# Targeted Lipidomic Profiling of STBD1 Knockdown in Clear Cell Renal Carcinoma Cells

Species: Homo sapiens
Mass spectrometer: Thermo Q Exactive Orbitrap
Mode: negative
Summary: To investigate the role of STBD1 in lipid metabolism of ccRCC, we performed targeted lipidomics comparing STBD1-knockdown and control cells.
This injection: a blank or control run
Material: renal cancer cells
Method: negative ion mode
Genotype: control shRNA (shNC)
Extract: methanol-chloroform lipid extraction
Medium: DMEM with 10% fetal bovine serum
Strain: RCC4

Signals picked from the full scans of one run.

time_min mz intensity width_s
19.23 456.1323 3.1e4 73
19.23 279.1636 1.6e4 28
19.23 277.1446 1.3e4 35
19.25 351.1348 2.8e4 164
19.25 348.8793 1.9e4 137
19.25 431.7950 1.3e4 121
19.25 576.7824 1.1e4 36
19.28 507.8142 2.4e4 86
19.28 505.1378 2.2e4 34
19.28 439.8269 2.1e4 80
19.28 508.7952 1.3e4 68
19.31 211.1337 2.8e4 326
19.31 557.7409 1.0e4 6
19.33 489.7538 1.5e4 99
19.33 248.9837 1.3e4 15
19.33 219.0872 1.3e4 21
19.33 312.8849 1.2e4 15
19.33 398.9584 1.2e4 20
19.33 265.8512 1.0e4 13
19.36 416.8020 1.8e4 132
19.36 232.9314 1.7e4 42
19.36 417.8335 1.2e4 32
19.36 784.8288 1.2e4 23
19.36 203.8440 1.2e4 45
19.36 289.8907 1.1e4 21
19.36 212.8491 1.0e4 16
19.42 219.8915 9.3e4 111
19.42 572.8343 1.2e4 18
19.42 427.8625 1.1e4 66
19.44 668.6943 1.5e4 142
19.44 742.7165 1.5e4 37
19.44 213.0554 1.3e4 100
19.47 219.8784 2.5e4 38
19.47 227.8941 1.7e4 90
19.47 402.7793 1.4e4 94
19.47 635.7574 1.4e4 102
19.47 526.2189 1.3e4 25
19.47 236.9298 1.3e4 18
19.47 313.2021 1.2e4 29
19.49 514.1635 1.3e4 45
19.49 522.6907 1.2e4 21
19.52 237.1084 1.5e4 29
19.52 245.8931 1.4e4 13
19.52 345.1921 1.4e4 41
19.52 736.6814 1.2e4 27
19.52 269.1395 1.1e4 45
19.52 311.1690 1.1e4 30
19.55 503.1408 2.8e4 44
19.55 441.8239 2.7e4 11
19.55 474.3099 1.3e4 30
19.55 802.6715 1.1e4 26
19.58 209.8335 6.3e4 120
19.58 499.7827 2.2e4 89
19.58 233.9303 1.8e4 83
19.58 652.8015 1.5e4 32
19.58 228.1605 1.5e4 59
19.58 506.7979 1.3e4 21
19.58 257.1396 1.2e4 10
19.58 382.2836 1.1e4 58
19.58 281.2124 1.1e4 23
19.60 522.1373 2.7e4 111
19.60 248.9837 1.7e4 10
19.60 299.1865 1.2e4 45
19.60 555.8060 1.1e4 22
19.63 429.7982 1.3e4 21
19.63 701.7485 1.2e4 24
19.63 271.1554 1.1e4 14
19.63 325.2025 1.1e4 35
19.63 209.0816 1.1e4 22
19.65 530.7221 2.2e4 159
19.65 294.9507 1.7e4 70
19.65 406.7733 1.4e4 51
19.65 214.1446 1.4e4 87
19.65 723.8034 1.3e4 13
19.65 272.7951 1.2e4 25
19.65 310.9058 1.2e4 94
19.68 297.8172 1.5e4 28
19.68 368.8720 1.3e4 97
19.71 616.2247 2.1e4 70
19.71 251.0924 1.4e4 135
19.71 798.8058 1.3e4 9
19.71 580.6493 1.2e4 35
19.71 253.1809 1.0e4 25
19.73 325.9066 2.0e4 89
19.73 317.9658 1.5e4 72
19.73 576.7824 1.4e4 24
19.73 210.0769 1.2e4 9
19.73 219.8624 1.1e4 21
19.76 562.8056 2.4e4 80
19.76 537.1563 1.3e4 56
19.76 528.8526 1.1e4 17
19.79 490.8244 7.8e4 204
19.79 356.8462 4.8e4 213
19.79 746.7107 1.9e4 43
19.79 656.6682 1.6e4 134
19.79 586.8114 1.5e4 53
19.79 1465.9668 1.3e4 16
19.79 538.0571 1.1e4 6
19.79 644.7696 1.1e4 27
19.81 516.1897 1.7e4 73
19.81 557.7410 1.2e4 44
19.81 693.7165 1.1e4 16
19.84 674.7282 2.8e4 16
19.84 484.1632 2.6e4 36
19.84 241.7579 1.8e4 85
19.84 386.9321 1.4e4 82
19.84 488.8841 1.3e4 13
19.84 574.7860 1.3e4 13
19.84 608.1927 1.2e4 13
19.84 310.9314 1.2e4 14
19.84 408.8873 1.1e4 16
19.86 645.7858 1.8e4 59
19.86 567.7699 1.8e4 130
19.86 460.7379 1.2e4 24
19.89 300.8847 1.7e4 83
19.92 358.8432 1.7e4 73
19.92 734.6845 1.7e4 67
19.94 256.7770 3.2e4 151
19.94 248.9861 1.9e4 11
19.94 491.1151 1.6e4 119
19.94 535.1590 1.6e4 52
19.94 257.1395 1.4e4 20
19.94 221.8787 1.2e4 24
19.97 420.0381 2.6e4 57
19.97 430.9257 1.6e4 47
19.97 436.8597 1.5e4 17
19.97 508.7951 1.3e4 16
19.97 236.9299 1.1e4 17
19.97 487.1097 1.1e4 20
19.97 207.1023 1.1e4 13
20.00 565.7730 1.4e4 73
20.00 766.7688 1.3e4 11
20.00 701.8091 1.3e4 14
20.00 368.8721 1.0e4 16
20.02 223.8856 3.7e4 120
20.02 688.7518 2.6e4 32
20.02 620.7645 2.6e4 46
20.02 898.7489 1.5e4 27
20.02 900.7454 1.3e4 14
20.02 538.1505 1.2e4 16
20.05 534.1564 3.8e4 109
20.05 630.7929 2.8e4 25
20.05 255.9220 2.2e4 78
20.07 518.1431 6.0e4 143
20.07 449.8557 3.5e4 106
20.07 678.7230 2.2e4 63
20.07 652.8023 1.9e4 41
20.07 672.8588 1.6e4 13
20.07 589.9004 1.4e4 65
20.07 382.2838 1.3e4 14
20.07 239.0926 1.1e4 11
20.10 560.8087 7.4e4 143
20.10 391.8971 4.6e4 83
20.10 713.7735 1.7e4 49
20.10 253.1447 1.0e4 14
20.13 540.7511 3.6e4 145
20.13 536.1534 3.4e4 103
20.13 290.8559 2.9e4 188
20.13 600.7068 2.4e4 159
20.13 822.7297 2.3e4 52
20.13 545.1877 2.2e4 35
20.13 426.8307 2.0e4 188
20.13 233.9146 1.9e4 58
20.13 203.8441 1.8e4 28
20.13 644.7700 1.5e4 27
20.13 485.8209 1.2e4 11
20.13 664.6993 1.2e4 24
20.13 697.8159 1.1e4 11
20.13 458.1297 1.0e4 8
20.15 215.8682 8.7e4 117
20.15 286.8618 7.8e4 204
20.15 228.9026 5.8e4 217
20.15 436.0667 2.9e4 43
20.15 744.7135 2.3e4 70
20.15 734.6840 1.8e4 14
20.15 812.7010 1.7e4 52
20.15 910.7753 1.4e4 11
20.15 497.1062 1.3e4 19
20.15 703.7443 1.2e4 27
20.18 323.9096 4.1e4 205
20.18 546.1821 4.0e4 67
20.18 552.7771 3.0e4 101
20.18 305.8490 2.9e4 25
20.18 396.9611 2.5e4 36
20.18 506.1315 2.4e4 104
20.18 575.8018 2.3e4 25
20.18 200.9397 1.9e4 36
20.18 518.1866 1.7e4 89
20.18 343.2493 1.3e4 47
20.18 771.7319 1.3e4 17
20.18 307.9228 1.3e4 28
20.18 380.2717 1.1e4 14
20.21 558.8118 8.0e4 111
20.21 504.1350 6.6e4 180
20.21 696.7838 5.7e4 59
20.21 686.7549 5.7e4 78
20.21 544.1853 5.6e4 63
20.21 424.8338 5.5e4 202
20.21 762.7737 4.2e4 35
20.21 608.7389 4.2e4 140
20.21 517.8432 4.1e4 99
20.21 616.7704 4.1e4 127
20.21 484.7895 2.9e4 164
20.21 606.7415 2.7e4 122
20.21 216.8793 2.3e4 49
20.21 219.0872 1.8e4 38
20.21 309.1715 1.7e4 36
20.21 504.8474 1.7e4 213
20.21 325.1847 1.6e4 24
20.21 309.2075 1.5e4 308
20.21 277.1446 1.5e4 28
20.21 213.0554 1.4e4 14
20.21 658.6660 1.4e4 22
20.21 249.1496 1.3e4 11
20.21 623.7933 1.3e4 13
20.21 421.0418 1.1e4 13
20.21 493.2423 1.1e4 46
20.23 626.7993 7.1e4 96
20.23 618.7675 5.9e4 99
20.23 429.8598 3.2e4 114
20.23 610.7354 2.4e4 43
20.23 249.7892 1.9e4 24
20.23 519.1460 1.9e4 116
20.23 257.1394 1.7e4 8
20.23 736.6817 1.7e4 30
20.23 643.7892 1.6e4 129
20.23 1265.9815 1.5e4 31
20.23 251.0923 1.5e4 14
20.23 270.1585 1.5e4 27
20.23 239.1651 1.4e4 25
20.26 502.1384 9.6e4 157
20.26 298.8876 9.1e4 217
20.26 221.8886 8.9e4 129
20.26 492.8213 8.4e4 181
20.26 459.8848 5.2e4 111
20.26 548.7829 5.2e4 129
20.26 354.8492 4.6e4 189
20.26 418.0413 4.4e4 32
20.26 494.8184 3.4e4 125
20.26 454.1351 3.2e4 104
20.26 451.8527 2.4e4 60
20.26 698.7800 2.1e4 54
20.26 438.0638 1.8e4 80
20.26 215.0922 1.7e4 36
20.26 586.8110 1.6e4 11
20.26 464.7319 1.6e4 36
20.26 457.3174 1.6e4 11
20.26 269.1395 1.5e4 22
20.26 232.9314 1.4e4 32
20.26 654.7982 1.3e4 11
20.26 208.0976 1.2e4 22
20.26 362.1669 1.1e4 6
20.28 432.8656 1.1e5 218
20.28 364.8780 9.7e4 218
20.28 231.9175 8.2e4 125
20.28 520.1398 6.7e4 119
20.28 366.8749 6.3e4 218
20.28 550.7801 5.0e4 154
20.28 482.1663 4.8e4 59
20.28 684.7577 4.4e4 83
20.28 577.7988 3.1e4 25
20.28 585.8307 3.0e4 75
20.28 584.8143 2.1e4 38
20.28 393.8938 2.0e4 65
20.28 383.8652 2.0e4 161
20.28 742.7165 1.9e4 41
20.28 618.2219 1.9e4 77
20.28 642.7727 1.7e4 16
20.28 436.8593 1.5e4 16
20.28 419.1223 1.4e4 30
20.28 287.2229 1.4e4 8
20.28 427.8619 1.2e4 13
20.28 361.8723 1.1e4 11
20.31 628.7963 7.8e4 80
20.31 676.7258 3.6e4 99
20.31 756.7392 2.5e4 38
20.31 666.6971 2.4e4 60
20.31 516.8268 2.2e4 39
20.31 572.8340 1.9e4 43
20.31 448.8395 1.8e4 65
20.31 398.9582 1.7e4 54
20.31 612.7321 1.6e4 8
20.31 635.7575 1.6e4 36
20.31 802.6718 1.4e4 25
20.31 640.8212 1.4e4 13
20.31 431.8569 1.3e4 17
20.31 779.7640 1.2e4 21
20.31 237.1083 1.1e4 13
20.34 299.9194 5.0e4 25
20.34 731.8342 3.6e4 19
20.34 754.7420 3.6e4 38
20.34 251.7868 2.2e4 36
20.34 203.9407 2.2e4 104
20.34 272.0962 2.0e4 109
20.34 820.7318 2.0e4 27
20.34 655.8152 1.9e4 55
20.34 388.9297 1.8e4 25
20.34 495.8504 1.7e4 16
20.34 461.8818 1.7e4 60
20.34 710.7606 1.6e4 41
20.34 226.9628 1.6e4 21
20.34 576.7825 1.5e4 17
20.34 483.8241 1.5e4 14
20.34 890.7167 1.4e4 14
20.34 551.8118 1.3e4 35
20.36 249.9703 6.4e4 32
20.36 217.8653 5.3e4 115
20.36 527.8723 5.3e4 80
20.36 255.8220 5.0e4 8
20.36 201.9404 3.3e4 128
20.36 663.8468 3.1e4 47
20.36 220.8773 2.8e4 27
20.36 752.7448 2.6e4 38
20.36 519.8400 2.4e4 47
20.36 587.8277 2.1e4 91
20.36 259.8162 1.9e4 14
20.36 219.8624 1.7e4 30
20.36 420.8970 1.7e4 49
20.36 501.8558 1.4e4 13
20.36 216.9338 1.4e4 197
20.39 638.8251 8.1e4 40
20.39 434.8625 7.5e4 217
20.39 297.8694 6.3e4 17
20.39 219.8452 5.9e4 11
20.39 261.8926 5.8e4 22
20.39 357.8784 5.7e4 10
20.39 204.9400 5.0e4 110
20.39 222.8779 4.4e4 40
20.39 425.8657 4.2e4 16
20.39 202.9393 4.1e4 33
20.39 493.8531 3.9e4 13
20.39 307.8982 3.8e4 16
20.39 263.8897 3.8e4 19
20.39 221.8423 3.7e4 11
20.39 309.8952 3.6e4 11
20.39 208.0647 3.6e4 13
20.39 354.9144 2.7e4 8
20.39 629.8284 2.7e4 22
20.39 359.8759 2.2e4 11
20.39 594.1678 1.9e4 8
20.39 308.9087 1.7e4 75
20.42 704.8154 1.1e5 36
20.42 367.9068 1.0e5 16
20.42 502.8501 9.4e4 215
20.42 435.8944 7.8e4 14
20.42 376.9037 7.7e4 76
20.42 248.9846 7.0e4 30
20.42 694.7866 5.9e4 70
20.42 240.9286 5.0e4 54
20.42 595.8601 4.4e4 52
20.42 257.9391 3.5e4 24
20.42 561.8399 3.5e4 11
20.42 830.7613 3.3e4 29
20.42 497.8474 3.1e4 65
20.42 265.9509 3.0e4 62
20.42 458.8681 2.9e4 24
20.42 271.9214 2.7e4 13
20.42 390.8704 2.5e4 14
20.42 554.2135 2.1e4 38
20.42 898.7477 2.0e4 10
20.42 518.8238 1.5e4 102
20.44 772.8028 1.0e5 13
20.44 706.8126 9.2e4 16
20.44 503.8821 7.2e4 13
20.44 401.9257 6.6e4 30
20.44 469.9135 6.5e4 40
20.44 840.7911 6.0e4 10
20.44 333.9385 6.0e4 68
20.44 774.8008 5.3e4 11
20.44 264.0303 5.2e4 151
20.44 512.1667 4.9e4 14
20.44 707.8442 4.5e4 16
20.44 571.8691 3.9e4 19
20.44 842.7879 3.3e4 27
20.44 247.9828 3.2e4 24
20.44 227.8942 3.1e4 16
20.44 799.8200 2.8e4 22
20.44 633.8219 2.0e4 41
20.47 239.9492 1.1e5 141
20.47 648.8546 1.0e5 13
20.47 507.8763 9.1e4 13
20.47 225.8970 8.8e4 19
20.47 371.9014 8.0e4 14
20.47 711.8389 8.0e4 11
20.47 605.8895 7.8e4 13
20.47 537.9016 7.6e4 14
20.47 779.8266 7.4e4 13
20.47 643.8512 7.2e4 14
20.47 575.8639 6.3e4 14
20.47 673.8755 5.5e4 14
20.47 741.8618 4.9e4 16
20.47 639.8566 4.8e4 13
20.47 594.8435 4.8e4 10
20.47 387.1150 4.4e4 13
20.47 662.8325 4.2e4 11
20.47 526.8557 4.0e4 11
20.47 775.8311 3.3e4 18
20.47 233.9305 3.1e4 27
20.47 341.1091 2.9e4 13
20.47 206.9422 2.9e4 19
